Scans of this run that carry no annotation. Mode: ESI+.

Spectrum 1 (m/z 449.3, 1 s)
- VS above 50% of base peak: 269.3	185.2	171.1	157.1
- S 15-50%: 389.3	305.2	287.2	245.2	203.2	199.2	189.2	175.2	163.1	161.1	149.3	147.2	145.1	135.3

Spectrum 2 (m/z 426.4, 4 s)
- VS above 50% of base peak: 367.2	311.1	297.2	283.2	269.1	265.2	247.3
- S 15-50%: 368.3	255.1	241.1	195.2	191.3	181.2	177.3	163.3	157.2	149.2	135.2

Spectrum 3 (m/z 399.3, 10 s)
- VS above 50% of base peak: 339.2	237.2	219.2
- S 15-50%: 341.2	340.2	283.1	269.2	255.2	241.2	238.3	163.2	157.1	153.2	149.2	135.2
- M 4-15%: 297.3	181.3	167.2

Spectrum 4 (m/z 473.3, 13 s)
- VS above 50% of base peak: 329.2	223.1	215.3	201.2	199.3	197.3	195.3	187.2	185.2	181.2	175.2	173.2	171.3	161.3	159.1	157.1	147.3	145.2

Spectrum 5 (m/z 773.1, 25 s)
- VS above 50% of base peak: 713.4	712.4
- S 15-50%: 714.4
- W below 4%: 729.4	728.5	589.3	588.5

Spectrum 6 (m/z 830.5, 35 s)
- VS above 50% of base peak: 771.4	770.5	769.4
- S 15-50%: 647.5
- M 4-15%: 772.4	747.4	746.4	649.5	646.4	645.4
- W below 4%: 787.3	754.7	748.5	745.4	650.6	648.5	463.3

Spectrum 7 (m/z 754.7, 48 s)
- VS above 50% of base peak: 695.4
- S 15-50%: 571.4
- M 4-15%: 696.4	694.7
- W below 4%: 572.5	549.4

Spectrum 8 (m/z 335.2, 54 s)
- VS above 50% of base peak: 207.1	204.1	202.0
- S 15-50%: 317.2	316.2	291.1	290.1	278.2	277.1	276.1	263.3	223.0	208.1	203.0	188.1
- M 4-15%: 260.4	222.2	206.0

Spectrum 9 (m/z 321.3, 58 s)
- VS above 50% of base peak: 303.1	302.2	210.1	208.0	204.1	178.1
- S 15-50%: 304.2	277.2	276.2	264.2	263.1	262.1	261.3	246.0	243.2	209.0	192.1	151.1

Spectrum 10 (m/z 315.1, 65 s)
- VS above 50% of base peak: 202.0
- S 15-50%: 255.1	237.2	236.3
- M 4-15%: 296.2	257.2	256.3	240.1	216.1	211.2	204.0	203.1	196.1	186.1	180.1	169.2	167.1	135.2

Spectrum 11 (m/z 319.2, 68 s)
- VS above 50% of base peak: 275.2	241.1	207.1	202.0
- S 15-50%: 302.2	301.1	300.1	274.3	262.1	261.1	260.1	246.1	240.4	208.2	192.1	188.1	186.1	170.1

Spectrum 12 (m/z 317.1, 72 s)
- VS above 50% of base peak: 186.1	170.1
- S 15-50%: 259.1	239.2	203.9
- M 4-15%: 299.2	298.2	274.1	273.1	272.2	258.1	257.1	242.1	238.2	202.1	176.1	167.1	154.1

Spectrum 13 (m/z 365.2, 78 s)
- VS above 50% of base peak: 201.9
- S 15-50%: 274.9
- M 4-15%: 347.2	346.1	329.0	320.1	307.3	306.2	305.2	253.1	237.2	236.0	223.1	221.1	207.1	196.0	194.1	180.1

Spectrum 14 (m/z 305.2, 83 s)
- VS above 50% of base peak: 192.1
- S 15-50%: 287.1	286.1	247.2	246.2	178.2
- M 4-15%: 288.1	260.2	248.3	245.4	232.1	230.1	207.3	206.2	193.1	191.4	176.2	135.2

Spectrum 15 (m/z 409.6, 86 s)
- VS above 50% of base peak: 391.2	349.0	246.0	223.1	202.1
- S 15-50%: 392.3	363.3	351.2	350.5	337.2	335.0	333.1	298.1	297.1	281.1	266.1	262.1	247.1

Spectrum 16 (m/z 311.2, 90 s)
- VS above 50% of base peak: 186.0
- S 15-50%: 293.2	275.0	253.0	252.1	233.1	223.2	192.2	180.2
- M 4-15%: 292.2	265.1	251.2	237.1	236.1	221.1	209.2	164.1	152.2

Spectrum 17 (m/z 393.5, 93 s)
- VS above 50% of base peak: 281.1	280.1	246.0	223.1	207.1
- S 15-50%: 375.3	357.0	355.1	349.1	348.3	335.2	334.2	333.2	320.0	282.1	265.1	262.1	202.0

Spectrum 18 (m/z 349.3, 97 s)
- VS above 50% of base peak: 202.0
- S 15-50%: 259.0	186.0
- M 4-15%: 331.2	330.0	304.1	291.2	290.1	289.3	276.0	234.1	222.1	220.2	210.1	207.2	203.0	196.1	180.2

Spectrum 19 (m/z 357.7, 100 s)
- VS above 50% of base peak: 279.2	226.1	223.1	210.0	208.0	202.0	186.0
- S 15-50%: 339.3	311.2	299.1	283.0	282.0	281.1	246.1	207.0	204.0	192.2	113.0

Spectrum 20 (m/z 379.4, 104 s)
- VS above 50% of base peak: 301.1
- S 15-50%: 361.2	335.2	321.2	320.2	319.3	307.2	305.2	265.9	232.1	226.0	223.1	210.0	208.1	207.2	192.1
- M 4-15%: 334.1	332.2

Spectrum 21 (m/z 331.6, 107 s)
- VS above 50% of base peak: 186.0
- S 15-50%: 288.1	274.2	273.1	272.2	253.2	240.3	220.1	206.2	204.0	192.1
- M 4-15%: 314.2	312.2	287.1	219.1	218.2	202.0	151.0

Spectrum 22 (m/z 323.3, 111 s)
- VS above 50% of base peak: 305.1	245.0	210.1	192.2
- S 15-50%: 306.2	304.2	293.3	265.1	264.1	263.2	251.2	249.2	208.1	207.1	194.1	191.1	180.1	176.1

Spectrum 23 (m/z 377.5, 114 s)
- VS above 50% of base peak: 331.2	319.1	265.0	208.1	207.1
- S 15-50%: 359.2	358.3	339.0	333.1	332.2	320.0	318.1	317.2	303.0	264.1	246.1	230.0	223.1

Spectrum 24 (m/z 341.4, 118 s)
- VS above 50% of base peak: 322.3	282.3
- S 15-50%: 324.3	323.3	292.3	283.2	281.2
- M 4-15%: 294.4	293.4	280.0	266.1	209.1	208.1	207.1	202.0	194.0	192.2	186.2

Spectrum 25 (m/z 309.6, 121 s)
- VS above 50% of base peak: 251.2	166.2
- S 15-50%: 292.2	291.2	266.1	265.2	263.2	252.2	250.1	249.2	237.1	236.1	235.1	231.2	221.1	219.2	194.1	192.1

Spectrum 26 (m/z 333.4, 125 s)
- VS above 50% of base peak: 202.0	186.1
- M 4-15%: 315.1	289.1	288.0	287.1	275.1	274.2	273.3	243.1	240.3	220.1	218.1	206.2	204.1	192.2	180.1	170.2

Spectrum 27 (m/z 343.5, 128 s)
- VS above 50% of base peak: 324.3	284.3	202.0	196.1	180.1
- S 15-50%: 325.3	297.2	296.5	294.4	285.2	283.2	265.1
- M 4-15%: 299.2	266.2	255.2	209.1	204.0	186.2

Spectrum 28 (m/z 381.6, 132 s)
- VS above 50% of base peak: 363.2	344.9	290.9	253.0
- S 15-50%: 364.2	362.4	335.2	324.3	323.1	321.2	307.1	305.2	303.3	293.1	265.1	250.1	210.0	196.0

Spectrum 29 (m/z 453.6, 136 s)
- VS above 50% of base peak: 435.2	395.2	394.2	393.1	379.0	341.0	321.1
- S 15-50%: 436.3	378.1	377.2	340.0	327.1	305.1	296.1	291.2	281.0	242.1	223.1

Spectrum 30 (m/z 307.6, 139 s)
- VS above 50% of base peak: 289.2	175.0
- S 15-50%: 290.2	288.5	263.2	250.1	249.1	235.2	233.1	196.1	192.2	180.2	176.2	164.2
- M 4-15%: 275.1	248.1	232.0	195.1

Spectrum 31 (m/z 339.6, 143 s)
- VS above 50% of base peak: 322.2	281.1	265.2	208.0	207.1	192.1	186.0
- S 15-50%: 321.1	320.2	293.2	292.3	282.2	280.2	279.2	267.2	251.1	223.1	167.0

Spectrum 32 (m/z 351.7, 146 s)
- VS above 50% of base peak: 333.2	204.0
- S 15-50%: 307.0	293.2	291.2	277.0	261.0	226.0	222.9	220.1	202.0	186.1	180.1
- M 4-15%: 305.2	277.9	276.0	273.1	192.2

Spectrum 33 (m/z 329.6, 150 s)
- VS above 50% of base peak: 251.1	202.1
- S 15-50%: 271.1	210.0	204.1	196.0	186.1	182.1	176.2	170.1
- M 4-15%: 312.3	283.2	272.2	270.1	255.1	253.0	241.2	229.1

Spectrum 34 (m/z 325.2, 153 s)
- VS above 50% of base peak: 307.1	306.1	267.1	266.1	265.1	237.1	176.2
- S 15-50%: 279.1	251.2	250.1	247.1	236.1	223.1	208.1	196.0	194.1	193.1	192.1

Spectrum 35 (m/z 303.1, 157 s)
- VS above 50% of base peak: 284.2	246.2	244.2	243.2	176.1
- S 15-50%: 286.3	285.2	266.0	259.2	245.4	242.1	231.1	230.0	192.2	191.2	186.0	162.2	140.1

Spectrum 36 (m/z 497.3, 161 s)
- VS above 50% of base peak: 479.2	437.3	423.1	422.1	366.1	364.9	350.8	348.9
- S 15-50%: 478.3	450.1	439.4	438.2	421.4	407.0	385.1	384.1	349.9	333.1

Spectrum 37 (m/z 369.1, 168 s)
- VS above 50% of base peak: 350.1	239.0	207.1
- S 15-50%: 352.1	351.1	310.3	309.3	223.1	222.1	202.0	192.1
- M 4-15%: 324.1	323.2	311.3	296.1	294.2	280.2	241.1

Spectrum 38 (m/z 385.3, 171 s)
- VS above 50% of base peak: 366.0	255.1	223.1
- S 15-50%: 368.1	367.1	327.1	310.1	307.2	306.3	287.2	273.1	253.2	222.0	202.0
- M 4-15%: 326.1	254.4	241.1	166.2

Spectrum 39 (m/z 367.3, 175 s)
- VS above 50% of base peak: 350.0	349.1	239.1
- S 15-50%: 348.1	321.3	309.2	308.1	307.2	306.0	293.2	279.2	277.0	251.2	238.4	223.2	209.2	204.1	202.1

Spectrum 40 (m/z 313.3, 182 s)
- VS above 50% of base peak: 235.2	202.0
- S 15-50%: 295.1	294.1	271.3	267.1	255.2	254.2	253.2	239.1	238.2	225.2	224.1	209.2	208.2	192.1	186.1	151.2

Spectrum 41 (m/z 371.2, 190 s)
- VS above 50% of base peak: 207.1	202.0
- S 15-50%: 354.0	353.0	352.1	313.1	311.2	296.1	293.3	292.3	224.0	223.0	222.3	208.1
- M 4-15%: 312.1	297.2	240.0	186.0

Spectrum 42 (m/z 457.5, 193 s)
- VS above 50% of base peak: 439.4	438.1	411.2	399.2	397.3	327.1	316.3
- S 15-50%: 413.2	412.3	400.2	398.2	366.9	341.2	333.0	323.2	242.0	202.1	186.1

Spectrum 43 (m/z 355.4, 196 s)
- VS above 50% of base peak: 250.0	208.0	207.1
- S 15-50%: 338.0	337.4	336.2	309.2	297.1	296.2	281.2	280.1	277.2	267.2	224.1	223.0	209.1	186.1	170.1

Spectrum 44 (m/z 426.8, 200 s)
- VS above 50% of base peak: 408.3	368.3	367.2	301.1	283.1	280.1	269.1	265.2	247.3	242.1
- S 15-50%: 409.3	366.1	351.1	335.7	314.1	311.2	297.2	241.1

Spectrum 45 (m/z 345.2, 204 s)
- VS above 50% of base peak: 327.2	326.1	298.4	287.1	286.2	285.2	254.8	233.1	212.9	204.0	196.9
- S 15-50%: 301.2	300.1	273.2	232.0	230.2	214.1	206.2

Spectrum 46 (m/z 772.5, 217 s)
- VS above 50% of base peak: 713.4	712.6
- M 4-15%: 711.6
- W below 4%: 729.3	728.4	589.3	588.3

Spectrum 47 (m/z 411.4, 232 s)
- VS above 50% of base peak: 393.2
- S 15-50%: 392.2	353.2	352.4	351.4	264.1	248.1	242.1	201.9
- M 4-15%: 394.0	367.2	350.3	336.2	323.1	298.0	246.1	223.1	207.1

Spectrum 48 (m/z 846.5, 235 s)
- VS above 50% of base peak: 787.4	786.4
- M 4-15%: 788.5	785.4	663.4	662.5
- W below 4%: 772.5

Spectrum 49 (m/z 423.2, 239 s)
- VS above 50% of base peak: 405.2	393.2	379.3	365.1	364.1	363.2	349.0	246.0
- S 15-50%: 406.2	376.1	362.5	322.1	321.5	291.0	279.3	276.1	260.2	157.0

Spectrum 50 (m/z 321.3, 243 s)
- VS above 50% of base peak: 304.0	303.1	302.1	263.1	262.1	261.0	246.0	230.1	208.1	202.0	186.0
- S 15-50%: 277.3	264.2	248.0	209.2	204.1	192.1	178.2

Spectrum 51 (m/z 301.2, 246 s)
- VS above 50% of base peak: 282.2	255.2	243.2	242.2	154.2
- S 15-50%: 283.2	262.1	256.2	244.2	241.2	226.0	223.1	222.2	197.1	187.8	181.1	170.1	167.1

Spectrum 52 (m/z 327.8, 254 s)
- VS above 50% of base peak: 249.2	202.0	185.9
- S 15-50%: 269.1	253.2	212.1	208.0	197.0	196.0	181.1	180.0
- M 4-15%: 309.2	281.2	268.2	250.2	230.1	207.0	116.2

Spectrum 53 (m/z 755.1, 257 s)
- VS above 50% of base peak: 695.4
- S 15-50%: 696.4	571.5
- M 4-15%: 572.4
- W below 4%: 570.8	549.5

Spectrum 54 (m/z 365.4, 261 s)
- VS above 50% of base peak: 202.0
- S 15-50%: 348.2	347.1	346.0	307.1	306.1	305.0	303.9	275.1	253.1	246.0	218.0	207.0
- M 4-15%: 320.2	291.2	250.2	237.1	231.9

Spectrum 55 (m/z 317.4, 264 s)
- VS above 50% of base peak: 239.2	186.1	170.2
- S 15-50%: 260.1	259.1	201.9
- M 4-15%: 300.2	299.1	274.2	273.2	258.2	256.2	207.2	192.2	190.1	176.2	169.4	154.0

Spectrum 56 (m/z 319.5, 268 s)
- VS above 50% of base peak: 275.1	241.1	207.2
- S 15-50%: 302.2	301.2	276.2	273.2	262.1	261.1	260.1	259.0	256.3	246.0	230.0	220.3	208.0	192.1	185.9

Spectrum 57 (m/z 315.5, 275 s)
- VS above 50% of base peak: 237.1
- S 15-50%: 297.2	296.1	258.1	257.1	256.0	255.1	242.0	204.0	197.1	170.2
- M 4-15%: 298.2	271.4	216.1	203.1	190.2	169.2	135.1

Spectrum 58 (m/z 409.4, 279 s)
- VS above 50% of base peak: 391.2	390.1	262.0	246.0	202.0
- S 15-50%: 364.2	362.3	351.2	350.1	349.0	348.0	347.3	335.1	321.3	296.1	280.2	244.1	223.1

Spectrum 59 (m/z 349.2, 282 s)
- VS above 50% of base peak: 202.0
- S 15-50%: 207.0	186.1
- M 4-15%: 331.2	330.1	305.2	291.0	290.1	289.2	287.9	277.1	259.1	236.0	234.1	230.0	222.1	220.2	208.1

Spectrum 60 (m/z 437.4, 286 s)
- VS above 50% of base peak: 419.2	418.3	391.2	379.1	378.2	377.2	364.2	363.3	311.0	309.1	306.1	290.0	223.1
- S 15-50%: 380.4	365.2	349.2	335.3	296.0

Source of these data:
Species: Mus musculus
Acquired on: LTQ FT
Study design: Mouse embryo tissue sections at embryonic day 12.5 or 15.5 were analysed by nanoDESI mass spectrometry with data-dependent MS/MS. Different embryonic regions (spinal cord, motor pool, limb, abdomen, trunk) and solvents were sampled, covering phospholipids and small metabolites.
Material: spinal cord tissue section
Time: embryonic day 12.5
Extract: acetone
Title: mouse embryo tissue section nanoDESI data dependent collection
